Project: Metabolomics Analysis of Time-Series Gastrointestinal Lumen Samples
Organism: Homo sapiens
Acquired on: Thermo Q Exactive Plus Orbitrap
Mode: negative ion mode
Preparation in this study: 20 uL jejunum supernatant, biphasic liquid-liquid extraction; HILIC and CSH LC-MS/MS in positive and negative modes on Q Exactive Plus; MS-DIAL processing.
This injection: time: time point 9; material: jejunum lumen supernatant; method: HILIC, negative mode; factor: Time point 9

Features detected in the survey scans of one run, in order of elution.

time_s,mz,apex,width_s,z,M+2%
318,257.818,1.1e5,6,-,-
318,61.987,1.7e5,2,-,-
318,169.832,2.2e5,7,-,-
318,162.838,2.2e5,7,-,-
319,510.251,5.5e5,3,1,-
319,160.840,2.3e5,7,-,-
319,167.835,2.1e5,7,-,-
319,512.769,2.0e5,2,1,-
319,515.268,1.1e5,3,1,-
319,128.067,1.1e5,3,-,-
319,116.927,1.9e5,2,-,-
319,65.013,2.2e5,3,-,-
320,75.007,1.6e5,2,-,-
320,132.866,5.9e5,2,-,-
320,100.932,5.1e5,5,-,-
320,277.095,3.2e5,4,1,31
320,61.987,1.7e5,1,-,-
320,304.114,1.4e5,3,1,-
320,225.069,1.2e5,3,2,-
320,103.002,1.4e5,5,-,-
320,293.033,1.2e5,6,-,-
320,615.367,8.1e4,3,1,-
321,112.984,3.8e5,2,1,-
321,483.245,2.5e5,2,1,2
321,197.044,8.4e4,6,-,-
321,132.866,5.8e5,2,-,-
321,203.159,5.1e5,3,1,-
321,390.239,9.1e4,4,1,-
321,140.984,8.4e4,8,-,-
321,65.013,1.5e5,3,-,-
321,87.007,1.5e5,4,-,-
322,155.033,2.0e5,4,-,-
322,112.984,4.1e5,5,-,-
322,275.113,1.0e5,9,1,-
323,87.007,2.2e5,1,-,-
323,462.285,1.3e5,5,1,-
323,140.984,9.1e4,1,-,-
324,132.866,6.1e5,1,-,-
324,512.303,5.6e5,2,1,4
324,191.055,1.6e5,7,1,-
324,115.019,1.6e5,8,-,-
324,449.253,8.5e4,3,1,-
324,65.013,1.6e5,4,-,-
325,251.078,3.8e5,3,1,3
325,504.332,2.1e5,3,1,6
325,136.862,1.9e5,65,-,-
325,588.329,8.5e4,2,1,-
325,116.927,2.5e5,1,-,-
325,87.007,2.4e5,3,1,-
325,61.987,2.2e5,5,-,-
325,300.637,1.7e5,3,2,-
325,140.985,8.2e4,4,-,-
325,134.864,5.1e5,19,-,-
325,231.063,2.9e5,2,1,30
326,100.932,4.9e5,3,-,-
326,241.092,1.6e5,3,1,-
326,351.092,1.6e5,3,1,-
326,341.063,1.0e5,2,1,33
326,146.937,7.4e4,28,-,-
326,497.288,1.4e5,2,-,-
326,199.071,8.4e4,3,-,-
326,197.807,2.5e5,1,-,-
326,195.809,1.9e5,1,-,-
326,297.118,1.6e5,3,1,-
326,199.804,1.1e5,1,-,-
326,160.840,2.8e5,1,-,-
326,162.838,2.8e5,2,-,-
326,255.821,1.7e5,1,-,-
326,566.345,1.3e5,2,-,-
326,164.835,8.3e4,1,-,-
326,257.818,1.6e5,1,-,-
327,169.832,2.7e5,2,-,-
327,167.835,2.3e5,2,-,-
327,171.830,1.4e5,2,-,-
327,554.314,9.6e4,2,-,-
328,65.013,2.0e5,2,-,-
328,498.070,1.8e5,3,-,-
328,100.932,5.6e5,3,-,-
328,499.484,8.7e4,2,-,-
328,124.823,3.5e5,3,-,-
328,124.825,1.7e5,3,-,-
328,501.369,8.5e4,2,-,-
328,498.494,4.5e5,3,-,-
328,495.235,8.5e4,2,-,-
329,498.501,3.6e5,2,1,-
329,65.013,1.9e5,8,-,-
329,300.636,1.9e5,2,2,-
329,540.329,5.6e5,2,1,7
329,566.276,1.6e5,8,-,-
329,134.893,1.1e5,10,-,-
330,496.273,3.5e5,3,-,-
330,165.075,1.0e5,6,-,-
330,257.818,1.0e5,2,-,-
330,167.835,2.1e5,3,-,-
330,164.835,7.7e4,2,-,-
330,160.840,2.3e5,2,-,-
330,162.837,2.0e5,2,-,-
330,171.830,1.4e5,3,-,-
330,255.821,1.2e5,2,-,-
330,169.832,2.5e5,3,-,-
330,197.807,1.3e5,2,-,-
330,497.289,9.2e4,1,-,-
330,564.329,9.2e4,3,1,-
330,351.092,9.1e4,3,-,-
330,195.809,9.0e4,2,-,-
331,286.621,8.9e4,2,2,-
331,331.012,2.9e5,4,1,-
331,569.363,1.2e5,4,-,-
331,588.329,1.1e5,2,1,-
332,100.932,5.1e5,4,-,-
332,246.074,1.8e5,5,2,-
332,498.499,4.2e5,2,1,-
332,498.355,1.5e5,3,-,-
332,124.575,5.5e5,2,-,-
332,498.488,4.3e5,2,1,-
332,498.343,3.0e5,2,1,-
332,499.334,2.2e5,2,-,-
332,499.247,2.1e5,3,-,-
332,124.825,1.7e5,3,-,-
332,495.234,1.1e5,2,-,-
332,498.081,4.6e5,3,1,-
332,499.235,8.5e4,3,-,-
333,480.277,7.7e4,7,-,-
333,567.348,1.3e5,4,-,-
333,464.300,2.7e5,3,1,-
333,294.131,2.1e5,2,-,-
333,554.314,1.5e5,7,1,-
334,554.344,5.1e5,4,1,-
334,160.840,1.2e5,2,-,-
334,339.092,1.2e5,4,-,-
334,309.082,9.6e4,3,-,-
334,497.275,9.1e4,3,-,-
334,568.361,3.4e5,2,-,-
334,162.837,1.2e5,2,-,-
334,197.807,8.5e4,2,-,-
334,164.056,3.2e5,3,1,-
335,564.329,2.8e5,2,1,-
335,61.987,1.2e5,2,-,-
335,566.345,3.7e5,4,-,-
335,248.095,3.0e5,3,1,7
335,115.019,9.1e4,20,-,-
335,183.051,7.5e4,2,-,-
335,100.932,3.7e5,2,-,-
335,60.037,1.7e5,4,-,-
335,530.301,7.7e4,5,-,-
336,293.629,6.1e5,2,-,-
336,292.621,2.5e5,5,2,-
337,100.932,4.0e5,2,-,-
337,559.329,9.5e4,2,-,-
337,61.815,2.6e5,2,-,-
337,538.314,2.4e5,4,1,-
337,61.987,1.1e5,2,-,-
337,248.079,9.8e4,6,2,-
337,139.082,8.3e4,2,-,-
337,61.926,7.9e4,2,-,-
337,328.161,7.6e4,4,2,-
337,154.035,4.4e5,2,-,-
338,356.254,3.9e5,3,1,-
338,463.234,2.8e5,3,1,-
338,112.984,2.5e5,1,-,-
338,392.231,1.8e5,2,1,32
338,484.272,9.7e4,3,1,-
338,286.621,2.7e5,5,2,-
338,111.030,2.4e5,2,-,-
338,727.353,7.7e4,2,1,-
339,507.222,4.2e5,4,1,5
339,61.987,1.4e5,2,-,-
339,154.035,6.0e5,2,-,-
339,112.984,2.9e5,3,-,-
339,197.807,8.6e4,2,-,-
340,647.379,1.5e5,2,1,15
340,316.996,9.2e4,3,1,-
340,255.821,8.1e4,1,-,-
340,132.866,5.5e5,5,-,-
340,280.611,5.0e5,5,2,-
340,100.932,4.1e5,4,-,-
340,514.283,3.2e5,3,1,-
340,116.927,2.3e5,1,-,-
340,65.013,1.7e5,8,-,-
340,560.234,1.6e5,4,1,-
340,279.020,1.2e5,5,1,-
340,69.903,8.1e4,5,-,-
340,111.030,3.2e5,2,-,-
340,512.298,1.0e5,4,1,-
341,112.984,3.5e5,2,-,-
341,115.013,1.2e5,2,-,-
341,329.063,1.1e5,3,1,-
341,339.092,9.3e4,4,1,-
341,365.107,9.3e4,3,1,-
342,278.605,8.1e4,5,2,-
343,111.030,4.6e5,3,1,-
343,112.984,3.7e5,3,-,-
343,61.987,2.5e5,9,-,-
343,115.013,1.7e5,1,-,-
343,158.019,1.7e5,6,-,-
343,84.008,8.4e4,4,-,-
343,116.927,3.1e5,1,-,-
343,201.025,2.2e5,6,1,-
343,236.055,1.2e5,10,-,-
344,140.984,9.1e4,14,-,-
344,241.118,4.6e5,5,1,-
344,341.063,1.7e5,3,1,27
345,194.045,1.7e5,4,-,-
345,351.092,1.1e5,4,1,-
345,305.087,8.3e4,4,-,-
345,297.118,5.4e5,3,1,2
345,111.030,4.1e5,4,-,-
345,287.089,3.7e5,3,1,33
345,478.316,2.8e5,5,1,6
346,112.984,3.7e5,3,-,-
346,286.621,2.6e5,4,2,-
346,129.018,1.9e5,7,-,-
346,65.013,1.7e5,3,-,-
346,151.025,1.4e5,3,-,-
346,512.267,1.3e5,5,1,-
346,164.835,9.7e4,5,-,-
346,257.066,8.4e4,5,-,-
347,160.840,2.6e5,5,-,-
347,620.303,2.6e5,4,1,-
347,162.838,2.6e5,5,-,-
347,464.300,1.6e5,4,-,-
347,282.120,1.5e5,4,2,-
347,313.131,1.2e5,3,1,29
347,591.353,1.0e5,4,1,-
347,301.626,9.1e4,3,2,-
347,331.012,8.1e4,3,-,-
347,250.071,2.8e5,4,1,-
347,480.308,1.5e5,3,-,-
348,281.619,5.0e5,4,1,-
348,293.087,4.1e5,4,1,-
348,329.063,3.3e5,4,1,31
348,584.232,2.5e5,4,-,-
348,339.092,1.9e5,3,1,-
348,114.029,1.6e5,3,-,-
348,482.292,1.2e5,4,-,-
348,284.023,1.1e5,8,-,-
348,97.003,9.2e4,3,-,-
348,307.626,9.0e4,4,2,-
348,221.902,7.4e4,18,-,-
349,100.932,3.6e5,11,-,-
349,527.212,9.4e4,3,1,-
349,116.927,3.3e5,10,-,-
349,112.984,3.5e5,5,-,-
349,211.071,1.9e5,5,-,-
350,315.119,1.0e5,3,1,-
350,217.034,8.6e4,36,-,-
350,305.090,8.3e4,3,-,-
350,211.096,7.6e4,3,-,-
351,837.246,8.2e4,5,1,-
352,464.277,5.5e5,3,1,4
352,348.177,1.4e5,3,2,-
352,140.984,1.1e5,5,-,-
352,452.277,1.0e5,3,1,-
352,213.086,1.4e5,8,-,-
353,247.027,1.2e5,4,1,-
353,278.605,8.0e4,4,2,-
353,112.984,3.6e5,3,-,-
353,160.060,2.0e5,12,-,-
353,572.325,1.5e5,3,1,-
354,275.103,2.4e5,3,1,-
354,542.314,9.5e4,4,1,-
354,517.219,2.0e5,3,1,32
354,552.375,1.8e5,3,1,-
354,266.606,1.7e5,3,2,-
354,194.045,1.1e5,5,-,-
355,227.055,1.5e5,6,-,-
355,441.307,1.1e5,3,1,-
355,378.215,4.8e5,3,1,29
355,296.099,1.3e5,3,-,-
355,308.634,1.1e5,3,2,-
356,154.036,4.1e5,9,-,-
356,61.987,3.0e5,11,-,-
356,275.113,1.8e5,37,-,-
356,84.008,1.3e5,12,-,-
356,253.092,8.4e4,3,-,-
356,112.984,3.8e5,2,-,-
356,100.932,3.5e5,2,-,-
356,140.009,3.1e5,2,-,-
356,217.071,1.6e5,5,1,-
356,163.060,1.5e5,4,1,-
357,65.013,2.2e5,4,-,-
357,423.059,1.7e5,3,1,-
357,132.866,5.6e5,7,-,-
357,133.013,7.8e4,17,-,-
358,100.932,3.6e5,4,-,-
358,97.003,2.4e5,2,-,-
358,489.269,9.2e4,2,1,-
358,221.066,1.5e5,4,1,-
358,65.013,1.6e5,2,-,-
358,257.042,1.5e5,4,-,-
358,271.082,1.0e5,25,-,-
359,97.003,3.4e5,2,-,-
359,553.228,1.2e5,2,1,-
359,112.984,3.5e5,3,-,-
359,336.158,2.8e5,3,2,-
359,551.321,2.2e5,2,1,-
359,470.297,2.2e5,2,1,-
359,165.018,1.0e5,39,-,-
360,250.018,1.6e5,12,-,-
360,99.018,1.2e5,8,-,-
360,183.015,9.9e4,7,-,-
360,229.033,8.9e4,8,-,-
360,327.932,8.4e4,12,-,-
360,114.029,1.8e5,8,-,-
360,457.081,1.4e5,5,1,-
360,479.063,1.1e5,6,-,-
360,186.027,9.9e4,8,-,-
360,512.267,5.1e5,3,1,2
360,100.932,3.4e5,4,-,-
360,97.003,3.3e5,6,1,-
360,220.060,9.0e4,4,-,-
361,61.987,2.1e5,3,-,-
361,498.328,1.4e5,3,1,-
361,232.930,1.2e5,42,-,-
361,325.935,1.2e5,11,-,-
361,133.013,7.8e4,10,-,-
362,314.114,8.6e4,3,1,-
362,140.009,6.0e5,1,-,-
362,239.055,1.3e5,6,-,-
362,262.620,1.2e5,3,2,-
363,65.013,2.0e5,6,-,-
363,489.150,7.4e4,3,1,-
363,94.979,2.4e5,1,-,-
364,419.227,1.4e5,2,1,-
364,111.030,1.2e5,10,-,-
364,61.987,2.2e5,4,-,-
364,328.161,4.2e5,3,2,-
364,140.984,1.1e5,3,-,-
365,368.134,1.8e5,3,1,-
365,414.139,1.1e5,3,1,-
365,324.025,1.1e5,3,-,-
365,404.110,9.1e4,3,1,32
366,363.080,3.9e5,2,1,-
366,473.144,3.8e5,4,1,5
366,338.148,2.5e5,2,1,26
366,277.024,1.8e5,2,-,-
366,549.146,1.7e5,3,1,-
366,410.080,1.0e5,3,-,-
366,190.927,8.8e4,40,-,-
366,465.248,1.3e5,3,1,-
366,413.276,1.1e5,2,1,-
367,180.051,4.3e5,3,1,-
367,140.009,3.4e5,1,-,-
367,154.036,2.7e5,9,-,-
367,116.927,3.8e5,12,-,-
367,65.013,2.0e5,4,-,-
367,115.919,1.5e5,8,-,-
367,329.063,1.4e5,4,1,33
367,146.937,8.7e4,41,-,-
367,272.088,7.9e4,3,-,-
368,132.866,5.9e5,6,-,-
368,190.071,4.1e5,3,1,-
368,140.009,3.2e5,5,-,-
368,226.048,2.9e5,3,-,-
368,61.987,2.6e5,6,-,-
368,191.055,2.5e5,33,-,-
368,160.840,2.3e5,14,-,-
368,162.838,2.1e5,14,-,-
368,293.087,1.3e5,3,1,-
368,236.077,7.6e4,4,-,-
368,228.044,7.4e4,3,-,-
368,112.984,4.0e5,6,-,-
368,215.032,2.5e5,8,1,36
369,229.071,1.8e5,4,1,-
369,243.050,1.2e5,6,1,-
369,159.028,1.7e5,4,1,-
369,140.984,1.2e5,8,-,-
370,443.155,1.2e5,2,1,-
370,443.191,1.5e5,3,1,-
370,112.984,3.4e5,1,-,-
370,179.055,9.4e4,15,-,-
370,181.070,1.3e5,46,-,-
371,528.262,5.3e5,2,1,5
371,480.295,9.2e4,3,1,-
371,132.866,5.3e5,2,-,-
371,187.940,3.7e5,43,-,-
371,337.092,3.0e5,5,1,-
371,363.164,1.1e5,2,2,-
371,495.295,1.0e5,2,1,-
371,263.627,8.8e4,2,-,-
372,279.147,1.9e5,4,1,38
372,241.071,1.7e5,3,1,-
372,311.158,7.7e4,3,-,-
373,263.080,1.8e5,2,1,33
373,263.139,5.9e5,2,1,-
373,328.161,3.4e5,2,2,-
373,692.411,1.0e5,2,1,-
373,433.245,1.2e5,2,1,-
374,532.289,1.3e5,4,-,-
374,191.018,3.2e5,4,-,-
374,527.295,1.2e5,3,-,-
374,465.272,3.9e5,3,-,-
374,652.333,2.3e5,2,1,-
375,461.554,3.0e5,3,-,-
375,467.071,2.9e5,3,-,-
375,116.576,1.2e5,3,-,-
375,116.328,3.7e5,3,-,-
375,564.226,2.2e5,3,-,-
375,500.277,2.2e5,4,-,-
377,526.247,2.4e5,2,1,-
